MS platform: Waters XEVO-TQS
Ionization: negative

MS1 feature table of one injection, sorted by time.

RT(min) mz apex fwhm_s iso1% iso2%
0.31 170.676 2.5e6 16 - -
0.35 170.612 3.9e6 18 - -
0.35 236.745 2.7e6 16 - -
0.35 253.069 2.3e6 16 - -
0.40 398.835 2.4e6 13 - -
0.40 221.188 1.7e6 21 - -
0.44 171.892 6.1e6 24 - -
0.44 171.956 5.6e6 49 - -
0.44 172.020 4.7e6 29 - -
0.44 158.960 4.2e6 32 - -
0.44 180.279 2.7e6 13 - -
0.44 299.290 1.8e6 18 - -
0.48 172.084 4.5e6 43 - -
0.48 158.832 4.4e6 13 - -
0.48 171.764 4.4e6 51 - -
0.48 171.572 3.8e6 13 - -
0.48 146.859 3.5e6 13 - -
0.53 171.700 5.0e6 11 - -
0.53 171.828 4.8e6 33 - -
0.53 159.088 3.9e6 24 - -
0.53 159.024 3.6e6 16 - -
0.53 158.511 3.0e6 11 - -
0.53 479.555 2.4e6 16 - -
0.57 158.896 3.8e6 16 - -
0.62 338.853 1.2e7 16 - -
0.62 339.045 1.1e7 13 - -
0.62 338.597 5.9e6 13 - -
0.62 158.703 4.5e6 24 - -
0.62 172.148 3.8e6 29 - -
0.66 324.705 9.6e6 25 - -
0.66 325.153 9.5e6 11 - -
0.66 325.089 9.4e6 8 - -
0.66 339.173 9.2e6 8 - -
0.66 338.981 9.1e6 13 - -
0.66 324.769 8.7e6 17 - -
0.66 324.897 8.1e6 8 - -
0.66 325.281 7.8e6 16 - -
0.66 311.198 6.4e6 22 - -
0.66 325.409 5.1e6 33 - -
0.66 198.973 4.8e6 17 - -
0.66 499.143 2.7e6 18 - -
0.66 156.911 2.7e6 29 - -
0.70 226.758 1.2e7 17 - -
0.70 296.922 1.2e7 16 - -
0.70 269.010 1.2e7 13 - -
0.70 268.818 1.1e7 18 - -
0.70 268.754 1.0e7 16 - -
0.70 240.842 9.9e6 17 - -
0.70 241.034 9.7e6 18 - -
0.70 269.074 9.7e6 13 - -
0.70 284.694 9.1e6 13 - -
0.70 256.718 8.2e6 20 - -
0.70 240.970 7.3e6 27 - -
0.70 241.226 6.9e6 11 - -
0.70 199.101 5.3e6 11 - -
0.70 240.714 5.1e6 35 - -
0.70 298.778 4.9e6 54 - -
0.75 171.508 3.8e6 29 - -
0.79 137.000 2.7e6 17 - -
0.84 165.170 2.9e6 96 - -
0.84 498.375 2.8e6 78 - -
0.90 179.895 5.0e6 17 - -
0.90 200.637 3.6e6 51 - -
0.90 164.722 3.0e6 33 - -
0.90 221.124 2.8e6 20 - -
0.90 237.129 1.9e6 27 - -
0.94 254.670 1.2e7 20 - -
0.94 283.414 1.1e7 43 - -
0.94 255.502 1.1e7 20 - -
0.94 61.515 1.0e7 54 - -
0.94 255.566 9.2e6 12 - -
0.94 179.447 8.0e6 41 - -
0.94 282.646 7.9e6 17 - -
0.94 172.980 7.4e6 14 - -
0.94 116.897 7.3e6 17 - -
0.94 254.606 7.2e6 22 - -
0.94 283.606 7.1e6 25 - -
0.94 147.051 7.1e6 14 - -
0.94 146.603 7.1e6 11 - -
0.94 172.852 6.9e6 33 - -
0.94 116.704 6.9e6 14 - -
0.94 146.923 6.5e6 17 - -
0.94 172.788 6.2e6 30 - -
0.94 147.115 6.2e6 80 - -
0.94 146.987 6.1e6 41 - -
0.94 179.511 6.1e6 17 - -
0.94 146.859 5.8e6 12 - -
0.94 201.086 5.6e6 27 - -
0.94 201.214 5.6e6 14 - -
0.94 116.512 5.4e6 14 - -
0.94 146.731 5.3e6 54 - -
0.94 172.660 5.3e6 17 - -
0.94 173.044 5.2e6 20 - -
0.94 116.640 5.0e6 20 - -
0.94 150.509 5.0e6 22 - -
0.94 146.667 4.9e6 22 - -
0.94 116.576 4.9e6 50 - -
0.94 200.765 4.8e6 20 - -
0.94 173.172 4.8e6 41 - -
0.94 220.996 4.8e6 22 - -
0.94 174.901 4.6e6 20 - -
0.94 172.596 4.4e6 20 - -
0.94 147.179 4.2e6 43 - -
0.94 256.398 4.1e6 21 - -
0.94 172.532 4.0e6 62 - -
0.94 200.701 4.0e6 62 - -
0.94 174.837 3.8e6 37 - -
0.94 140.457 3.8e6 70 - -
0.94 170.804 3.8e6 26 - -
0.94 179.831 3.7e6 14 - -
0.94 339.237 3.7e6 24 - -
0.94 232.711 3.7e6 75 - -
0.94 175.029 3.6e6 47 - -
0.94 338.661 3.5e6 16 - -
0.94 154.798 3.5e6 20 - -
0.94 280.981 3.4e6 26 - -
0.94 174.581 3.3e6 11 - -
0.94 232.583 3.3e6 43 - -
0.94 173.236 3.2e6 42 - -
0.94 94.936 3.2e6 58 - -
0.94 172.404 3.2e6 35 - -
0.94 265.041 3.1e6 24 - -
0.94 179.959 3.1e6 91 - -
0.94 174.965 3.1e6 56 - -
0.94 174.645 3.1e6 56 - -
0.94 420.791 3.0e6 47 - -
0.94 158.896 3.0e6 59 - -
0.94 420.983 2.9e6 13 - -
0.94 155.054 2.9e6 16 - -
0.94 236.873 2.8e6 26 - -
0.94 232.519 2.8e6 18 - -
0.94 170.676 2.7e6 49 - -
0.94 498.439 2.7e6 64 - -
0.94 234.824 2.5e6 33 - -
0.94 246.924 2.5e6 46 - -
0.94 269.202 2.5e6 21 - -
0.94 217.859 2.4e6 17 - -
0.94 499.079 2.4e6 20 - -
0.94 269.138 2.4e6 16 - -
0.94 237.065 2.3e6 37 - -
0.99 298.458 8.5e6 16 - -
0.99 62.283 7.7e6 51 - -
0.99 299.098 7.7e6 20 - -
0.99 298.650 6.2e6 14 - -
0.99 172.724 5.9e6 22 - -
0.99 298.522 5.8e6 22 - -
0.99 61.451 5.8e6 17 - -
0.99 298.586 5.7e6 14 - -
0.99 298.842 4.7e6 20 - -
0.99 299.034 4.5e6 51 - -
0.99 94.744 4.5e6 21 - -
0.99 117.217 4.3e6 22 - -
0.99 299.226 4.2e6 30 - -
0.99 311.005 4.1e6 16 - -
0.99 94.616 3.9e6 11 - -
0.99 95.128 3.7e6 32 - -
0.99 339.045 3.7e6 26 - -
0.99 117.281 3.6e6 14 - -
0.99 175.157 3.5e6 18 - -
0.99 196.924 3.5e6 26 - -
0.99 170.740 3.4e6 45 - -
0.99 118.817 3.4e6 21 - -
0.99 178.422 3.4e6 72 - -
0.99 420.727 3.4e6 42 - -
0.99 292.825 3.4e6 24 - -
0.99 170.932 3.4e6 17 - -
0.99 246.668 3.3e6 13 - -
0.99 154.734 3.1e6 37 - -
0.99 234.888 3.1e6 49 - -
0.99 338.725 3.0e6 26 - -
0.99 236.745 2.9e6 32 - -
0.99 324.961 2.9e6 13 - -
0.99 170.996 2.7e6 101 - -
0.99 339.109 2.7e6 22 - -
1.03 58.442 4.8e6 54 - -
1.03 478.979 3.0e6 69 - -
1.03 498.695 2.8e6 75 - -
1.03 219.907 2.4e6 29 - -
1.07 154.990 4.2e6 67 - -
1.07 170.868 3.7e6 41 - -
1.07 477.635 3.1e6 63 - -
1.07 235.080 2.7e6 27 - -
1.12 94.680 2.9e6 37 - -
1.12 479.427 2.8e6 55 - -
1.16 498.567 3.9e6 34 - -
1.16 449.661 3.9e6 74 - -
1.16 180.279 3.1e6 47 - -
1.16 154.862 2.9e6 50 - -
1.16 114.720 2.8e6 33 - -
1.16 150.445 2.8e6 55 - -
1.16 114.592 2.5e6 24 - -
1.16 118.945 2.1e6 16 - -
1.21 477.955 5.9e6 79 - -
1.21 450.686 5.1e6 71 - -
1.21 168.179 4.0e6 16 - -
1.21 165.234 2.2e6 26 - -
1.21 499.143 2.2e6 13 - -
1.21 196.860 2.0e6 37 - -
1.25 167.987 6.4e6 16 - -
1.25 168.051 5.8e6 16 - -
1.25 168.243 3.5e6 13 - -
1.25 172.148 2.9e6 32 - -
1.25 95.064 2.7e6 32 - -
1.25 197.180 2.4e6 24 - -
1.25 174.517 1.9e6 24 - -
1.25 479.683 1.7e6 21 - -
1.29 167.859 5.8e6 16 - -
1.29 167.923 5.6e6 11 - -
1.29 168.115 4.5e6 13 - -
1.29 147.308 3.2e6 50 - -
1.29 479.491 2.9e6 63 - -
1.29 399.027 2.0e6 11 - -
1.29 325.153 2.0e6 29 - -
1.29 154.542 1.6e6 13 - -
1.34 147.244 4.3e6 75 - -
1.34 135.527 4.0e6 24 - -
1.34 158.768 3.7e6 93 - -
1.34 451.198 3.6e6 66 - -
1.34 450.814 3.5e6 79 - -
1.34 451.006 3.2e6 55 - -
1.34 200.573 2.3e6 58 - -
1.34 171.252 2.0e6 24 - -
1.34 288.792 1.7e6 16 - -
1.38 135.975 7.4e6 11 - -
1.38 135.847 6.9e6 13 - -
1.38 136.040 6.6e6 11 - -
1.38 135.655 6.3e6 16 - -
1.38 135.783 5.9e6 13 - -
1.38 135.911 5.7e6 21 - -
1.38 135.719 4.6e6 24 - -
1.38 136.296 4.1e6 21 - -
1.38 498.631 3.8e6 85 - -
1.38 119.137 2.3e6 55 - -
1.38 158.832 2.3e6 26 - -
1.38 253.454 2.3e6 21 - -
1.38 118.689 2.2e6 26 - -
1.38 325.089 2.0e6 16 - -
1.38 232.071 1.5e6 29 - -
1.42 478.275 7.5e6 71 - -
1.42 136.104 6.4e6 21 - -
1.42 135.591 4.9e6 18 - -
1.42 172.020 4.1e6 34 - -
1.42 158.960 3.6e6 45 - -
1.42 171.700 3.5e6 16 - -
1.42 171.892 3.3e6 61 - -
1.42 498.759 3.1e6 63 - -
1.42 398.899 3.1e6 26 - -
1.42 171.124 3.0e6 26 - -
1.42 171.636 3.0e6 50 - -
1.42 174.581 2.8e6 16 - -
1.42 171.508 2.8e6 55 - -
1.42 479.235 2.6e6 71 - -
1.42 217.731 2.6e6 18 - -
1.42 158.575 2.5e6 29 - -
1.42 498.951 2.5e6 78 - -
1.42 276.628 2.5e6 18 - -
1.42 175.221 2.3e6 16 - -
1.42 156.975 2.3e6 55 - -
1.42 256.526 2.2e6 47 - -
1.42 232.455 2.2e6 40 - -
1.42 159.216 2.0e6 13 - -
1.47 449.853 6.9e6 76 - -
1.47 141.353 4.6e6 53 - -
1.47 451.454 3.8e6 47 - -
1.47 116.512 3.7e6 42 - -
1.47 478.723 3.6e6 74 - -
1.47 171.572 3.4e6 34 - -
1.47 180.087 3.2e6 58 - -
1.47 284.118 2.9e6 63 - -
1.47 253.197 2.9e6 29 - -
1.47 159.024 2.8e6 71 - -
1.47 117.217 2.7e6 40 - -
1.47 287.959 2.6e6 24 - -
1.47 159.088 2.3e6 13 - -
1.47 632.412 2.3e6 34 - -
1.47 217.923 2.1e6 11 - -
1.47 155.054 1.6e6 26 - -
1.51 477.827 5.3e6 82 - -
1.51 477.699 4.0e6 63 - -
1.51 180.151 3.3e6 88 - -
1.51 498.887 3.0e6 78 - -
1.51 168.947 3.0e6 32 - -
1.51 298.650 2.5e6 42 - -
1.51 339.237 2.5e6 11 - -
1.51 284.502 2.3e6 29 - -
1.51 287.575 2.2e6 13 - -
1.51 171.188 1.9e6 24 - -
1.56 449.981 8.9e6 74 - -
1.56 478.147 6.7e6 79 - -
1.56 477.763 5.0e6 61 - -
1.56 479.299 4.3e6 42 - -
1.56 479.107 3.4e6 63 - -
1.56 479.043 3.1e6 87 - -
1.56 156.783 2.9e6 29 - -
1.56 232.519 2.5e6 32 - -
1.56 264.977 2.3e6 13 - -
1.56 451.582 1.9e6 40 - -
1.56 398.963 1.8e6 34 - -
1.56 266.705 1.6e6 32 - -
1.56 276.692 1.6e6 26 - -
1.56 399.219 1.5e6 32 - -
1.60 451.326 3.7e6 79 - -
1.60 268.690 2.7e6 21 - -
1.60 299.226 2.7e6 32 - -
1.60 298.714 2.5e6 24 - -
1.60 498.311 2.0e6 32 - -
1.60 219.715 1.7e6 24 - -
1.64 450.109 8.8e6 74 - -
1.64 478.211 8.7e6 45 - -
1.64 450.750 5.2e6 40 - -
1.64 114.464 2.2e6 13 - -
1.64 287.767 2.2e6 37 - -
1.64 119.009 2.1e6 50 - -
1.64 95.064 1.9e6 21 - -
1.69 478.595 5.8e6 79 - -
1.69 451.070 3.6e6 74 - -
1.69 283.798 3.3e6 13 - -
1.69 158.639 3.0e6 82 - -
1.69 287.703 2.9e6 34 - -
1.69 118.817 2.4e6 16 - -
1.69 253.133 2.4e6 42 - -
1.69 311.133 2.2e6 18 - -
1.69 256.590 2.0e6 24 - -
1.69 252.877 1.8e6 42 - -
1.69 420.983 1.8e6 21 - -
1.73 478.531 8.2e6 58 - -
1.73 478.467 7.2e6 53 - -
1.73 450.878 4.0e6 53 - -
1.73 450.942 3.4e6 50 - -
1.73 478.915 3.2e6 74 - -
1.73 284.438 2.9e6 37 - -
1.73 449.597 2.4e6 37 - -
1.73 171.380 2.1e6 34 - -
1.73 325.281 2.1e6 34 - -
1.73 576.212 1.5e6 24 - -
1.73 253.326 1.4e6 21 - -
1.73 325.025 1.4e6 13 - -
1.78 478.083 6.2e6 74 - -
1.78 478.851 3.8e6 71 - -
1.78 146.539 3.2e6 55 - -
1.78 499.015 2.9e6 61 - -
1.78 146.475 2.2e6 29 - -
1.78 265.041 1.7e6 21 - -
1.82 479.171 3.2e6 63 - -
1.82 132.902 3.0e6 34 - -
1.82 479.363 2.9e6 74 - -
1.82 132.838 2.5e6 26 - -
1.82 132.710 2.2e6 18 - -
1.82 172.148 2.0e6 18 - -
1.82 632.028 1.6e6 11 - -
1.82 135.527 1.5e6 21 - -
1.86 450.237 9.3e6 76 - -
1.86 450.302 8.7e6 79 - -
1.86 450.494 7.8e6 66 - -
1.86 450.045 7.7e6 82 - -
1.86 449.789 6.5e6 79 - -
1.86 478.019 6.3e6 74 - -
1.86 478.659 5.9e6 61 - -
1.86 133.094 2.9e6 26 - -
1.86 132.774 2.8e6 21 - -
1.86 451.518 2.7e6 29 - -
1.86 133.030 2.6e6 26 - -
1.86 325.217 2.4e6 53 - -
1.86 499.207 1.6e6 18 - -
1.86 296.986 1.4e6 21 - -
1.91 449.917 7.9e6 71 - -
1.91 477.891 5.6e6 76 - -
1.91 151.405 3.4e6 26 - -
1.91 132.582 1.7e6 13 - -
1.95 450.366 8.9e6 74 - -
1.95 450.430 8.3e6 45 - -
1.95 449.725 5.9e6 74 - -
1.95 450.622 5.0e6 84 - -
1.95 632.220 2.7e6 18 - -
1.95 253.005 2.3e6 16 - -
1.95 283.734 2.2e6 18 - -
2.00 450.173 7.8e6 82 - -
2.00 478.403 7.4e6 76 - -
2.00 150.701 7.0e6 85 - -
2.00 450.558 5.9e6 74 - -
2.00 170.804 2.9e6 13 - -
2.00 179.575 2.7e6 61 - -
2.00 168.563 2.3e6 29 - -
2.00 179.639 2.0e6 42 - -
2.00 266.897 1.3e6 18 - -
2.04 179.767 3.3e6 66 - -
2.04 479.555 2.3e6 53 - -
2.04 123.939 2.0e6 37 - -
2.08 169.075 3.3e6 24 - -
2.08 168.819 2.6e6 24 - -
2.08 170.932 2.6e6 47 - -
2.08 170.548 2.3e6 29 - -
2.08 169.011 2.2e6 16 - -
2.08 269.074 2.1e6 24 - -
2.08 136.232 2.0e6 32 - -
2.08 283.990 1.7e6 34 - -
2.13 255.950 5.9e6 24 - -
2.13 256.078 5.1e6 24 - -
2.13 255.758 4.7e6 24 - -
2.13 255.886 4.7e6 24 - -
